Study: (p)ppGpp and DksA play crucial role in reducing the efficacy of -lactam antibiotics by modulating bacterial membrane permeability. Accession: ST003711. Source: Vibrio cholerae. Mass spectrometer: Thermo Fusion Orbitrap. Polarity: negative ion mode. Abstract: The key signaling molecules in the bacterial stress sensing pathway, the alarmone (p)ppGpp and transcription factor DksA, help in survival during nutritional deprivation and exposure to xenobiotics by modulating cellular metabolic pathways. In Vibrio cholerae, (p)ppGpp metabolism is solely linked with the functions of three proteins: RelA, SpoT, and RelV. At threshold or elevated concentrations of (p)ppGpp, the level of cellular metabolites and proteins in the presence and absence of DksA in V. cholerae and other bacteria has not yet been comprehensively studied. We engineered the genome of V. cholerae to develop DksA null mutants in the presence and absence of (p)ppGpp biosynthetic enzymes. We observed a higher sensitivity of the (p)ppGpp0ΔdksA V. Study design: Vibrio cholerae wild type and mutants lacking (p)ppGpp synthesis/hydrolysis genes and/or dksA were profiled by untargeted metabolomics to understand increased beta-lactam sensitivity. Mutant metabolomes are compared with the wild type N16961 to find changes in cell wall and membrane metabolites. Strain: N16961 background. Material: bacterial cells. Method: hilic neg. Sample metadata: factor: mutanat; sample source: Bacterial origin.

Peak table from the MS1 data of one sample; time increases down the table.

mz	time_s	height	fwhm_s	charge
100.985	457	1.7e4	16	-
304.940	457	1.3e4	14	-
566.923	457	1.1e4	16	-
532.926	457	1.0e4	9	-
450.923	457	7.2e3	16	-
117.976	457	6.8e3	42	-
346.957	457	4.7e3	11	-
606.942	459	1.8e4	21	-
118.952	459	1.3e4	44	-
482.928	459	1.1e4	30	-
648.927	459	8.6e3	9	-
524.913	459	8.3e3	14	-
630.903	459	6.4e3	19	-
712.906	459	6.1e3	16	-
330.943	459	5.8e3	9	-
134.047	460	5.7e4	25	-
220.945	460	3.2e4	23	-
302.948	460	2.2e4	16	-
484.920	460	1.3e4	16	-
299.102	460	1.1e4	19	-
298.932	460	8.5e3	57	-
646.877	460	8.0e3	16	-
332.059	460	8.0e3	18	-
360.907	460	7.9e3	25	-
500.952	460	6.3e3	11	-
286.917	460	5.6e3	16	-
296.927	460	5.1e3	16	-
564.931	462	1.1e4	16	-
622.890	462	7.4e3	14	-
356.104	462	7.3e3	18	-
144.975	462	7.3e3	39	-
442.909	462	7.2e3	21	-
368.920	462	6.7e3	23	-
384.894	462	6.4e3	28	-
540.887	462	6.2e3	27	-
584.895	462	5.9e3	23	-
283.029	462	5.8e3	92	-
344.932	462	5.6e3	19	-
404.914	462	5.5e3	23	-
688.862	462	5.5e3	14	-
442.935	464	1.8e4	42	-
402.917	464	1.2e4	25	-
171.006	464	8.1e3	48	-
380.935	464	7.3e3	34	-
558.853	464	7.0e3	21	-
606.859	464	6.4e3	18	-
360.932	466	2.9e4	57	-
336.945	466	1.8e4	37	-
318.922	466	1.7e4	55	-
390.294	466	1.6e4	159	-
320.914	466	1.6e4	25	-
418.948	466	1.1e4	21	-
248.940	466	8.3e3	21	-
458.884	466	6.5e3	35	-
462.938	466	6.3e3	25	-
564.874	466	5.8e3	25	-
535.085	466	5.6e3	30	-
96.922	466	5.6e3	99	-
312.901	466	5.1e3	37	-
600.868	466	4.8e3	32	-
394.904	466	4.8e3	37	-
646.794	466	4.6e3	11	-
400.925	467	1.2e4	32	-
466.897	467	8.0e3	25	-
205.160	467	7.8e3	83	-
580.905	467	7.3e3	37	-
662.908	467	6.1e3	25	-
264.953	467	5.5e3	30	-
92.928	469	3.5e4	16	-
376.964	469	1.9e4	64	-
500.894	469	1.3e4	30	-
540.913	469	1.2e4	53	-
254.942	469	1.1e4	64	-
582.897	469	1.1e4	25	-
434.922	469	1.0e4	43	-
119.947	469	9.9e3	74	-
622.916	469	9.0e3	44	-
338.943	469	7.0e3	25	-
474.222	469	6.5e3	89	-
296.953	469	6.3e3	34	-
278.903	469	6.0e3	43	-
518.866	469	5.9e3	43	-
662.851	469	5.1e3	25	-
556.944	469	4.6e3	16	-
458.967	471	1.3e4	44	-
598.871	471	9.6e3	43	-
387.276	471	7.6e3	319	-
178.073	471	7.0e3	7	-
322.911	471	6.5e3	35	-
556.861	471	5.9e3	43	-
680.875	471	5.7e3	25	-
121.039	471	5.6e3	46	-
556.803	471	5.5e3	14	-
502.891	471	5.4e3	37	-
143.915	471	5.4e3	105	-
696.848	471	5.1e3	41	-
296.870	471	5.0e3	28	-
158.082	471	4.7e3	14	-
418.891	473	1.6e4	46	-
154.062	473	1.5e4	78	-
240.908	473	7.9e3	43	-
476.850	473	6.5e3	11	-
622.833	473	6.0e3	28	-
420.888	473	5.9e3	50	-
576.824	473	5.8e3	21	-
540.829	473	5.5e3	21	-
396.844	473	5.5e3	23	-
314.898	473	5.4e3	23	-
374.245	475	1.7e4	177	-
115.004	475	1.5e4	117	-
376.880	475	8.0e3	39	-
302.890	475	7.8e3	30	-
229.012	475	6.1e3	53	-
276.950	475	6.1e3	50	-
134.865	475	5.8e3	163	-
96.009	475	5.4e3	23	-
574.828	475	5.4e3	39	-
394.846	475	5.1e3	55	-
560.915	475	4.6e3	25	-
264.914	476	6.3e3	147	-
356.891	476	4.7e3	37	-
89.024	478	4.5e4	28	-
134.895	478	3.2e4	220	-
117.019	478	2.0e4	733	-
78.959	478	1.6e4	81	-
132.868	478	1.0e4	154	-
454.867	478	6.8e3	28	-
196.900	478	6.2e3	46	-
482.871	478	5.9e3	37	-
478.912	478	5.8e3	35	-
216.863	478	5.5e3	28	-
572.835	478	5.3e3	71	-
590.802	478	4.8e3	42	-
121.029	480	5.8e4	18	-
94.925	480	2.6e4	157	-
238.911	480	2.2e4	55	-
214.866	480	7.7e3	34	-
474.858	480	6.7e3	46	-
87.045	480	6.2e3	278	-
576.889	480	5.6e3	35	-
256.939	480	4.8e3	25	-
516.926	480	4.7e3	21	-
336.888	482	2.1e4	76	-
516.868	482	1.3e4	48	-
534.840	482	6.3e3	126	-
418.326	482	5.7e3	189	-
580.848	482	5.2e3	50	-
592.798	482	4.9e3	34	-
116.072	483	2.2e4	730	-
314.906	483	1.2e4	23	-
378.228	483	9.0e3	73	-
400.867	483	7.4e3	50	-
498.902	483	7.4e3	50	-
274.887	483	6.7e3	58	-
225.186	483	6.7e3	280	-
134.047	485	4.6e4	140	-
278.929	485	4.4e4	375	-
396.909	485	8.0e3	34	-
473.218	487	2.0e4	175	-
280.927	487	8.9e3	147	-
220.887	487	6.7e3	71	-
470.842	487	5.9e3	57	-
410.878	487	5.3e3	39	-
296.875	487	5.3e3	14	-
136.892	489	1.2e4	96	-
450.896	489	1.0e4	78	-
294.877	489	8.8e3	76	-
101.024	490	4.3e4	37	-
232.976	490	7.9e3	74	-
410.820	490	6.8e3	92	-
89.024	492	5.3e4	14	-
434.865	492	1.3e4	101	-
416.899	492	1.1e4	43	-
556.886	492	8.7e3	96	-
146.046	492	7.9e3	87	-
614.845	492	7.6e3	62	-
508.798	492	6.8e3	39	-
426.852	492	5.8e3	43	-
213.186	492	5.3e3	99	-
654.780	492	4.7e3	43	-
352.919	494	1.5e4	85	-
354.917	494	7.3e3	64	-
638.807	494	5.5e3	32	-
123.009	494	4.9e3	21	-
247.170	496	1.6e4	365	-
458.909	496	1.3e4	51	-
474.941	496	9.8e3	46	-
372.864	496	7.9e3	34	-
492.824	496	6.0e3	37	-
606.775	496	5.6e3	32	-
135.895	496	5.6e3	46	-
147.030	496	5.3e3	106	-
159.114	498	2.2e4	9	-
392.854	498	8.4e3	76	-
318.864	498	7.8e3	172	-
312.843	498	7.2e3	87	-
241.181	498	6.1e3	211	-
596.879	498	5.0e3	81	-
236.919	499	2.5e4	177	-
338.989	499	1.1e4	85	-
338.885	499	8.5e3	48	-
166.051	499	8.1e3	239	-
173.082	499	5.1e3	83	-
417.322	501	1.6e4	173	-
256.882	501	1.1e4	223	-
436.862	501	8.1e3	60	-
314.841	501	5.5e3	69	-
280.909	501	5.4e3	32	-
178.843	503	1.5e4	260	-
259.023	503	1.4e4	83	-
514.876	503	6.6e3	55	-
213.086	503	6.1e3	12	-
608.772	503	4.7e3	34	-
532.842	505	1.0e4	140	-
654.864	505	7.0e3	35	-
328.875	505	6.9e3	122	-
135.031	505	5.1e3	58	-
85.029	505	4.9e3	83	-
394.930	505	4.8e3	48	-
330.872	506	5.8e3	111	-
568.819	506	5.1e3	32	-
230.898	506	4.8e3	62	-
89.024	508	5.2e4	16	-
191.020	508	9.4e3	147	-
234.158	508	7.1e3	89	-
155.071	508	4.9e3	62	-
227.101	510	4.1e4	14	-
243.075	510	3.6e4	12	-
219.031	510	2.0e4	11	-
178.840	510	1.1e4	196	-
230.076	510	9.7e3	12	-
154.928	510	9.1e3	69	-
205.054	510	8.1e3	12	-
246.050	510	7.0e3	16	-
290.861	510	7.0e3	73	-
185.091	510	6.1e3	12	-
177.092	510	5.7e3	108	-
474.800	510	5.0e3	60	-
428.849	510	4.8e3	81	-
203.057	512	2.2e4	12	-
194.906	512	6.4e3	71	-
588.809	512	5.5e3	80	-
123.009	512	5.0e3	57	-
165.019	513	2.5e4	735	-
312.172	513	7.3e3	239	-
221.028	513	5.1e3	11	-
131.082	515	5.3e4	16	-
98.967	515	5.2e4	69	-
89.024	515	4.8e4	16	-
282.252	515	7.2e3	276	-
249.034	515	6.8e3	7	-
336.894	515	5.1e3	127	-
202.960	515	4.9e3	48	-
255.108	517	2.5e4	12	-
271.082	517	2.2e4	12	-
231.063	517	1.3e4	12	-
247.037	517	1.2e4	12	-
209.081	517	5.8e3	11	-
156.078	517	5.6e3	11	-
369.059	517	5.1e3	9	-
214.950	517	5.0e3	175	-
345.014	517	4.8e3	14	-
498.845	517	4.8e3	37	-
280.888	517	4.7e3	27	-
118.969	519	3.7e4	37	-
101.024	521	4.0e4	19	-
130.087	521	3.3e4	473	-
494.886	521	6.5e3	73	-
114.056	521	5.6e3	246	-
215.033	521	4.9e3	66	-
535.085	524	5.0e3	35	-
92.928	526	3.2e4	136	-
326.111	526	6.9e3	198	-
267.197	526	4.7e3	11	-
254.885	528	2.7e4	377	-
476.863	528	5.5e3	27	-
227.983	528	5.0e3	53	-
130.957	528	5.0e3	44	-
426.852	528	4.9e3	111	-
144.111	529	3.7e4	237	-
129.056	529	3.3e4	243	-
606.776	529	5.1e3	76	-
212.874	531	9.0e3	71	-
158.082	531	5.3e3	69	-
294.961	535	1.7e4	710	-
510.860	535	6.0e3	134	-
309.171	535	5.4e3	25	-
412.818	538	6.6e3	111	-
354.841	538	4.6e3	18	-
171.066	540	6.1e3	166	-
157.052	540	5.1e3	48	-
630.820	542	7.6e3	83	-
588.751	542	5.5e3	193	-
524.772	544	8.9e3	14	-
376.906	545	2.6e4	692	-
412.883	545	7.4e3	168	-
272.913	545	5.8e3	202	-
508.798	545	5.1e3	46	-
108.902	547	3.7e4	71	-
352.997	547	6.0e3	88	-
346.928	547	5.4e3	140	-
378.886	549	6.8e3	108	-
194.947	551	1.6e4	232	-
279.233	551	6.0e3	152	-
306.835	551	5.8e3	274	-
159.992	551	5.6e3	122	-
143.978	551	4.7e3	28	-
240.916	552	5.5e3	23	-
510.795	554	6.0e3	129	-
220.793	554	5.1e3	211	-
334.896	556	1.6e4	352	-
368.893	556	1.5e4	248	-
384.784	556	5.2e3	42	-
380.889	556	5.2e3	27	-
94.030	556	4.8e3	7	-
172.106	556	4.7e3	14	-
118.969	558	3.2e4	302	-
232.837	558	7.7e3	55	-
312.849	558	6.3e3	301	-
486.816	558	6.0e3	165	-
410.826	558	5.6e3	142	-
170.902	560	9.6e3	83	-
180.840	560	9.6e3	115	-
157.051	560	5.1e3	12	-
161.945	560	4.7e3	88	-
169.087	561	5.3e3	407	-
101.024	563	4.0e4	51	-
171.103	563	3.0e4	250	-
354.859	563	1.3e4	251	-
572.777	563	6.6e3	120	-
115.040	565	3.4e4	113	-
128.959	565	5.7e3	435	-
604.783	565	5.5e3	48	-
178.062	565	5.0e3	12	-
246.872	566	7.2e3	234	-
244.961	566	5.7e3	12	-
134.944	566	5.2e3	56	-
202.960	566	4.9e3	7	-
330.815	568	8.8e3	207	-
185.155	568	6.9e3	103	-
530.850	568	6.3e3	165	-
392.938	570	1.4e4	129	-
442.936	570	4.9e3	26	-
155.071	570	4.8e3	58	-
490.831	572	6.7e3	30	-
388.838	572	6.1e3	129	-
89.024	573	5.5e4	51	-
98.967	573	5.3e4	101	-
236.971	573	6.6e3	57	-
153.030	573	5.3e3	95	-
452.837	575	9.1e3	336	-
310.851	577	1.2e4	285	-
180.840	577	9.1e3	12	-
328.817	579	1.2e4	283	-
230.840	579	1.1e4	129	-
490.774	579	5.6e3	41	-
354.841	579	4.8e3	25	-
344.849	581	8.7e3	378	-
191.108	581	7.4e3	170	-
93.009	584	6.7e3	122	-
172.063	584	5.2e3	9	-
224.790	584	4.8e3	156	-
392.797	586	6.0e3	133	-
133.014	588	6.0e4	7	-
404.812	588	5.3e3	126	-
130.051	588	5.0e3	138	-
125.899	588	4.7e3	112	-
185.082	589	7.8e3	46	-
326.188	591	5.6e3	211	-
372.813	591	5.5e3	44	-
370.891	593	7.3e3	98	-
444.823	593	6.7e3	124	-
339.200	593	6.0e3	257	-
89.024	595	5.6e4	73	-
526.769	595	8.2e3	62	-
514.818	595	6.2e3	149	-
352.862	597	2.3e4	460	-
542.743	597	6.1e3	44	-
506.889	597	5.3e3	58	-
183.103	597	5.3e3	35	-
354.841	598	4.8e3	98	-
180.840	600	9.1e3	74	-
506.806	600	6.7e3	72	-
130.957	602	5.5e3	103	-
416.841	604	7.1e3	124	-
508.799	604	5.0e3	32	-
265.148	605	6.1e3	189	-
133.014	607	5.1e4	14	1
176.843	607	1.8e4	234	-
132.020	607	4.9e3	96	-
325.184	609	2.3e4	317	-
362.891	612	4.9e3	39	-
534.839	612	4.7e3	62	-
125.900	614	5.1e3	48	-
476.881	614	4.8e3	89	-
311.169	616	3.3e4	382	-
550.814	616	1.0e4	43	-
490.915	616	9.1e3	329	-
670.838	616	6.6e3	62	-
133.014	618	5.0e4	25	-
